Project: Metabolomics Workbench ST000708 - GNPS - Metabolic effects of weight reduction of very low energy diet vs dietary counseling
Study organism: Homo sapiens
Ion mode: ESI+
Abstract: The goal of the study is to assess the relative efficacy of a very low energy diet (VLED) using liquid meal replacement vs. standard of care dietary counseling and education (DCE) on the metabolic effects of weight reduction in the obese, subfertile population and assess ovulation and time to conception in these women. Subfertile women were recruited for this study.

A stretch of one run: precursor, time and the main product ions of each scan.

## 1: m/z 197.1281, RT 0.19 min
57.0679 10
111.9806 15
113.0295 81
113.0427 16
113.0658 16
113.9430 13
114.9435 26
141.0830 44
152.9173 17
155.0375 16
155.0746 100
155.1145 23
155.9674 61
169.8876 10

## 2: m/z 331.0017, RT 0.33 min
98.9839 35
149.0220 14
150.0269 13
176.9894 19
203.1184 16
231.1128 100
252.9972 21
254.1146 28
268.0943 20
285.1216 25
299.1369 44
313.1122 16
314.1429 44
331.0017 41

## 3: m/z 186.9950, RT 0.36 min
104.9924 100
112.8956 24
186.9944 39

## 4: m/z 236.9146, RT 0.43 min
98.9753 3
136.9399 47
138.9380 100
159.0333 2
236.9166 32

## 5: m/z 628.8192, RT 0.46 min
112.8964 6
114.8938 19
133.1088 7
136.9458 68
176.8767 100
207.0312 35
234.9240 45
283.0516 30
292.8883 82
332.8854 22
470.7974 13
566.8855 29
628.8106 15

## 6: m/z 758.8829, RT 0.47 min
176.8778 13
480.9286 84
518.9022 44
660.8904 25
676.7816 100
758.8923 53

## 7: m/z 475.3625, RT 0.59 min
88.1136 5
100.1113 5
292.2108 1
293.1833 2
376.2579 65
415.2189 3
415.2635 3
475.3648 100

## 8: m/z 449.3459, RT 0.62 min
74.0979 11
133.0662 1
302.1812 1
333.1253 1
333.3185 1
337.0222 1
376.2610 12
393.0847 3
393.1130 1
413.3324 1
431.3474 5
432.1675 2
449.3481 100

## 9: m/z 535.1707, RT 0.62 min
256.9572 2
311.1869 4
345.2750 5
373.2834 5
410.1676 3
437.1962 4
451.7379 4
453.1656 100
474.8750 4
475.1642 10
475.2418 3
475.2720 7
517.3803 3
535.1667 20

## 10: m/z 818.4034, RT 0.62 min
119.0868 12
135.0775 2
281.1383 5
387.1849 30
404.2123 22
415.2133 100
430.8463 6
432.2367 46
432.2546 18

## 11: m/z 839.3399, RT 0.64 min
425.1411 16
451.7371 2
453.1654 100
463.3640 11
464.3666 13
839.3483 21

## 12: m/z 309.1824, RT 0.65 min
109.1043 4
135.1142 1
165.0841 2
166.0712 7
208.1099 2
223.1212 2
249.0591 4
249.1504 4
249.1861 8
250.1540 8
267.1540 8
309.1836 100

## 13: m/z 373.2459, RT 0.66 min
59.0637 14
88.1130 82
98.9753 5
135.0510 18
201.0555 21
245.2204 13
271.9358 26
286.1459 100
312.8922 6
355.3342 13
356.1176 13

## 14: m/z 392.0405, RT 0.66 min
149.0204 100
150.0264 9
150.0346 29
207.1327 14
271.9380 12
272.0160 16
308.1883 41
308.2045 53
309.9120 13
331.9861 27
332.0493 41
374.2339 41
375.2464 24
376.2511 14

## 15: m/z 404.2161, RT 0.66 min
105.0702 3
175.0147 21
227.0453 2
231.0772 4
275.0684 7
331.1306 72
387.1924 100
404.2171 10

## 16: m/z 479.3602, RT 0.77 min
88.1131 14
317.2443 2
341.1802 1
358.9497 1
358.9796 2
359.1927 1
392.2621 6
419.1914 1
461.1974 1
462.1803 4
462.2179 4
462.2914 1
462.3447 1
479.3570 100

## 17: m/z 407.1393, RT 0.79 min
241.0474 7
265.1251 4
286.9986 4
306.1796 4
320.1841 4
333.1388 16
334.1365 20
347.0035 6
347.0245 11
347.0429 3
347.1310 8
390.1971 54
390.2823 13
407.1418 100

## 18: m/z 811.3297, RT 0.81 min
425.1471 100
751.1220 8
751.2332 7
751.3152 5
751.3442 8
811.3236 3

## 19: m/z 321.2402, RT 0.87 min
98.9754 3
195.1383 2
200.1675 2
200.9698 11
200.9988 3
201.0350 1
238.1544 2
238.1786 4
239.1311 4
261.0304 5
261.1696 3
303.1411 2
303.2303 2
321.2394 100

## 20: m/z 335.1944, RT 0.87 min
133.1181 6
135.1180 10
149.0185 7
149.0252 15
191.1441 15
210.0259 8
252.1460 11
256.9670 100
257.0008 9
274.9255 30
293.1343 10
299.2166 9
317.2170 25
318.1994 6

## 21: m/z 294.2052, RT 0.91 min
127.0554 8
157.0549 9
161.0955 92
165.0515 14
179.1064 23
203.1066 69
211.1476 9
221.1179 100
235.1675 11
238.1418 9
252.1649 11
259.1087 7
277.1811 68
277.2484 10

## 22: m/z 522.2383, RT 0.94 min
105.0697 2
260.9877 6
337.0216 12
393.0875 39
449.1467 100
466.1716 3
505.2175 17
522.2388 25

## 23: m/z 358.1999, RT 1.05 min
98.9753 4
152.0659 4
165.0667 2
167.0869 2
181.1360 2
228.1192 3
229.0304 5
256.9631 52
265.0594 8
281.2403 3
313.1404 8
341.0955 100
341.1234 5
341.1482 3

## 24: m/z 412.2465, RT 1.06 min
55.0596 10
83.0835 6
100.1132 71
262.0364 7
351.9049 8
352.0215 10
353.1823 27
359.2835 4
359.2917 9
359.3082 10
377.2966 11
377.3207 9
395.2643 21
412.2507 100

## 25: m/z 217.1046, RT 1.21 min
54.9877 9
83.0507 6
98.9757 100
98.9960 3
111.1201 4
119.0811 23
129.0743 59
139.0296 16
155.0706 40
157.0162 55
157.0693 9
173.0698 9
200.1087 5
217.1034 58

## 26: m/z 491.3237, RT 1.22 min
104.1102 2
124.9979 2
166.0611 3
184.0705 13
237.1768 1
249.1803 1
323.2285 1
431.2502 2
437.3355 2
447.3363 2
455.3410 1
455.3556 2
473.3646 8
491.3243 100

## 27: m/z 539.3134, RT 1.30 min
104.1086 9
240.0992 4
347.2946 3
443.1893 4
455.1952 12
467.3875 3
502.3340 14
503.4305 5
504.4121 5
509.7740 6
521.4131 10
521.4481 7
522.4067 3
539.3116 100

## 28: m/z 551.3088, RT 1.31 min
104.1077 10
184.0730 6
337.2754 8
455.1862 6
479.1753 5
491.3526 9
492.2778 4
502.3521 6
526.3138 5
526.3441 4
533.3893 6
534.2454 3
544.3311 4
551.3091 100

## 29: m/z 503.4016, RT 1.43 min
270.2307 10
288.2418 18
314.2770 21
331.2801 16
360.2126 9
361.2683 16
362.2796 100
443.1317 12
443.2877 7
444.2723 41
467.3874 36
485.2863 82
485.3927 24
486.3490 50

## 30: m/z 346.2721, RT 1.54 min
98.9839 46
174.9913 24
176.9874 15
214.0482 8
251.0038 16
252.9948 37
258.0405 6
284.0205 9
284.0367 6
302.0293 29
329.0072 100
329.0903 6
329.2536 6
346.2721 6
